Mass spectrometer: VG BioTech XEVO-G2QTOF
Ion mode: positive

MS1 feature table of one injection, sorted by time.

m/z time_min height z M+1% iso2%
155.105 3.66 2.0e2 - - -
393.079 3.66 3.4e2 - - -
449.112 3.66 3.3e2 - - -
479.169 3.66 1.2e2 - - -
443.300 3.67 2.5e2 - - -
637.254 3.67 1.6e2 - - -
201.148 3.67 1.4e2 - - -
171.017 3.67 1.3e2 - - -
429.034 3.67 1.2e2 - - -
373.070 3.67 3.5e2 - - -
636.234 3.67 2.8e2 - - -
666.218 3.67 1.9e2 - - -
175.061 3.67 1.6e2 - - -
734.317 3.67 1.4e2 - - -
111.024 3.67 1.2e2 - - -
449.105 3.68 3.5e2 - - -
494.588 3.68 2.4e2 - - -
210.152 3.68 1.9e2 - - -
233.092 3.68 1.5e2 - - -
171.994 3.68 1.4e2 - - -
648.203 3.68 1.2e2 - - -
169.123 3.68 1.1e2 - - -
355.089 3.69 2.4e2 - - -
466.105 3.69 2.3e2 - - -
624.290 3.69 2.0e2 - - -
493.588 3.69 2.0e2 - - -
834.271 3.69 1.4e2 - - -
189.131 3.69 1.3e2 - - -
202.949 3.69 1.2e2 - - -
462.220 3.69 1.1e2 - - -
626.160 3.69 1.1e2 - - -
434.196 3.69 2.1e2 - - -
128.106 3.69 1.7e2 - - -
225.111 3.69 1.4e2 - - -
225.146 3.70 2.0e2 - - -
111.044 3.70 1.3e2 - - -
142.123 3.70 1.2e2 - - -
128.949 3.71 2.0e2 - - -
625.152 3.71 1.8e2 - - -
169.976 3.71 1.5e2 - - -
183.136 3.71 1.2e2 - - -
112.020 3.71 1.1e2 - - -
936.218 3.72 1.3e2 - - -
836.297 3.73 1.3e2 - - -
518.644 3.73 1.1e2 - - -
373.066 3.74 3.7e2 - - -
506.095 3.74 3.1e2 - - -
393.077 3.74 3.0e2 - - -
387.195 3.74 1.8e2 - - -
151.111 3.74 1.3e2 - - -
139.037 3.74 1.3e2 - - -
432.257 3.75 1.5e2 - - -
175.062 3.75 1.1e2 - - -
365.132 3.76 2.5e2 - - -
448.106 3.76 1.8e2 - - -
295.096 3.77 2.6e2 - - -
207.144 3.77 1.5e2 - - -
549.255 3.77 1.5e2 - - -
436.154 3.77 1.3e2 - - -
217.070 3.80 1.4e2 - - -
629.187 3.80 1.2e2 - - -
165.049 3.81 2.9e2 - - -
325.073 3.81 1.9e2 - - -
135.116 3.82 2.9e2 - - -
360.172 3.82 1.8e2 - - -
209.121 3.82 1.3e2 - - -
355.095 3.83 1.8e2 - - -
164.069 3.83 1.6e2 - - -
377.134 3.83 1.5e2 - - -
154.987 3.83 1.4e2 - - -
645.188 3.84 2.1e2 - - -
128.949 3.84 1.8e2 - - -
325.064 3.84 3.7e2 - - -
387.146 3.84 2.0e2 - - -
171.993 3.84 1.4e2 - - -
607.166 3.84 1.3e2 - - -
387.209 3.85 3.1e2 - - -
169.978 3.85 2.1e2 - - -
199.129 3.85 1.2e2 - - -
425.160 3.86 3.5e2 - - -
189.127 3.86 3.1e2 - - -
365.141 3.86 2.4e2 - - -
355.153 3.86 1.5e2 - - -
141.089 3.86 1.1e2 - - -
121.098 3.86 1.1e2 - - -
484.145 3.87 3.3e2 - - -
533.202 3.87 3.2e2 - - -
186.956 3.87 1.9e2 - - -
183.099 3.87 1.2e2 - - -
226.147 3.88 1.8e2 - - -
253.144 3.88 1.1e2 - - -
369.187 3.89 2.2e2 - - -
208.139 3.89 1.9e2 - - -
148.061 3.89 1.3e2 - - -
388.200 3.89 1.2e2 - - -
432.264 3.90 3.4e2 - - -
369.124 3.90 2.2e2 - - -
123.078 3.90 1.8e2 - - -
516.183 3.90 1.7e2 - - -
436.156 3.90 1.1e2 - - -
